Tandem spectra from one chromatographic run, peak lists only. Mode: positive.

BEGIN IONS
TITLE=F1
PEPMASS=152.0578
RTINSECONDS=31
100.9831 1
110.0364 7
119.0216 2
135.0317 12
152.0566 100
END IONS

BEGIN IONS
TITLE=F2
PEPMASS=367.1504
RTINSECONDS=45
115.0589 7
127.0886 5
141.0584 5
141.1017 6
144.0825 9
156.0593 5
156.0824 9
158.0907 6
168.0790 16
170.0542 6
177.0905 5
184.0584 5
188.0724 7
201.0514 5
201.0957 6
205.0903 5
212.0741 5
228.0687 7
229.0804 6
230.0805 30
230.1447 6
231.0871 5
240.0676 9
240.1002 8
242.0569 6
246.0954 5
247.1073 21
258.1067 6
272.0899 8
281.1404 6
294.1219 6
296.0949 5
329.0440 7
340.1675 9
365.1236 13
367.1476 100
END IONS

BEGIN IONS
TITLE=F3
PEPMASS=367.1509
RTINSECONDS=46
117.9567 4
118.0621 4
130.0676 16
144.0831 4
156.0803 14
157.0801 6
164.0363 4
166.0688 7
168.0811 8
168.1488 5
170.0610 6
182.0597 8
183.0737 6
184.0747 9
188.0701 9
196.0738 4
201.1026 13
202.0899 10
209.0849 4
210.0574 6
225.0810 6
230.0817 27
231.0808 6
247.1078 20
248.1153 4
254.0559 6
277.1275 4
304.1386 4
332.1166 8
333.1165 6
349.1412 6
350.1215 11
363.8504 5
365.0731 6
365.1245 4
367.1494 100
END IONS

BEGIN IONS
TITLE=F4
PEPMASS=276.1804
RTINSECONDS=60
76.0200 15
85.0300 72
86.0904 15
98.1000 15
116.9957 11
121.0304 10
122.0334 15
140.1049 13
144.1049 50
145.0477 7
146.0615 15
164.0654 11
170.0612 12
171.1033 11
174.0479 7
176.0765 8
181.1288 12
183.9701 12
194.9446 8
198.1169 13
199.0070 16
199.0927 17
207.9868 8
212.9515 5
216.0515 11
222.1014 13
227.8969 7
229.9813 16
242.1412 13
249.0065 14
260.1443 10
262.9849 8
265.8877 5
274.1633 15
276.1822 100
END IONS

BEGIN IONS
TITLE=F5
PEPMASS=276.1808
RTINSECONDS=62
84.9612 7
85.0278 15
86.0344 8
90.9527 5
121.0278 7
145.0500 8
147.0450 7
151.9778 9
177.0095 7
179.0315 8
190.9997 8
192.9785 9
217.1016 10
229.0947 8
229.9960 8
235.0439 6
235.1027 6
236.9952 10
251.9942 9
253.0196 7
259.0825 9
260.1696 5
261.1526 6
265.0192 5
268.9476 6
272.7331 7
276.1770 100
END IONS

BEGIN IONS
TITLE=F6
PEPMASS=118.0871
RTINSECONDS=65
96.5300 10
118.0865 100
END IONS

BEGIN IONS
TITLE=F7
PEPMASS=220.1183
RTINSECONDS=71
85.0648 5
90.0564 12
98.0227 5
101.0043 4
116.0320 3
120.0650 4
128.9788 6
131.0831 4
173.1408 4
176.0964 5
198.1022 7
202.1077 5
220.1208 100
END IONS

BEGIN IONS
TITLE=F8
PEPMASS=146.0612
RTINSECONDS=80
86.0917 6
86.9558 10
101.0235 6
102.0559 5
118.0424 12
118.0647 7
121.9658 4
122.0224 11
130.0400 6
136.9525 7
146.0614 100
END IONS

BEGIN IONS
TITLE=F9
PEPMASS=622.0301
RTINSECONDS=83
142.0573 4
188.0589 5
188.0731 5
204.0881 4
205.0986 5
225.9264 4
228.9411 5
244.9229 4
245.9320 5
246.9191 4
250.9057 4
270.9908 4
276.9828 4
284.0066 4
288.9433 4
290.9251 4
297.8678 4
298.2598 4
314.0185 4
317.9236 5
336.1944 4
351.9521 4
353.1624 4
353.8698 4
393.9760 9
411.9816 4
431.1115 4
447.0493 6
455.9959 5
476.0000 6
477.9855 11
526.4933 4
531.9176 4
540.0090 11
558.0203 7
622.0311 100
END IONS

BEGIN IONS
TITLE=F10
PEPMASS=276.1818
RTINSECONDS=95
85.0310 16
97.9343 4
115.8988 4
116.0655 4
130.0672 4
135.0708 2
138.0735 3
144.1039 6
145.0513 8
160.0266 3
198.0588 3
201.0450 3
204.0860 3
206.9415 4
214.0965 3
217.0469 4
217.1167 3
251.0453 2
274.1644 5
276.1823 100
END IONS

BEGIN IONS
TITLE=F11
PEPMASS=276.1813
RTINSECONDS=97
85.0271 19
127.0385 3
145.0485 6
146.9946 3
147.0415 3
177.0103 4
202.9493 4
217.0829 4
217.1098 6
218.0769 3
218.1194 5
220.1065 3
232.1122 3
251.9630 3
274.1768 7
276.1801 100
END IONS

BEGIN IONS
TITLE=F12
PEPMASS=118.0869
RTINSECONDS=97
115.9673 5
118.0886 100
END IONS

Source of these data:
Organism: Mus musculus
Acquired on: Bruker impact HD (Q-TOF)
Preparation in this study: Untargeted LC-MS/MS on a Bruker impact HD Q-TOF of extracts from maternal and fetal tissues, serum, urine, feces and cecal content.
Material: placenta
Time: embryonic day 17.5
Dataset: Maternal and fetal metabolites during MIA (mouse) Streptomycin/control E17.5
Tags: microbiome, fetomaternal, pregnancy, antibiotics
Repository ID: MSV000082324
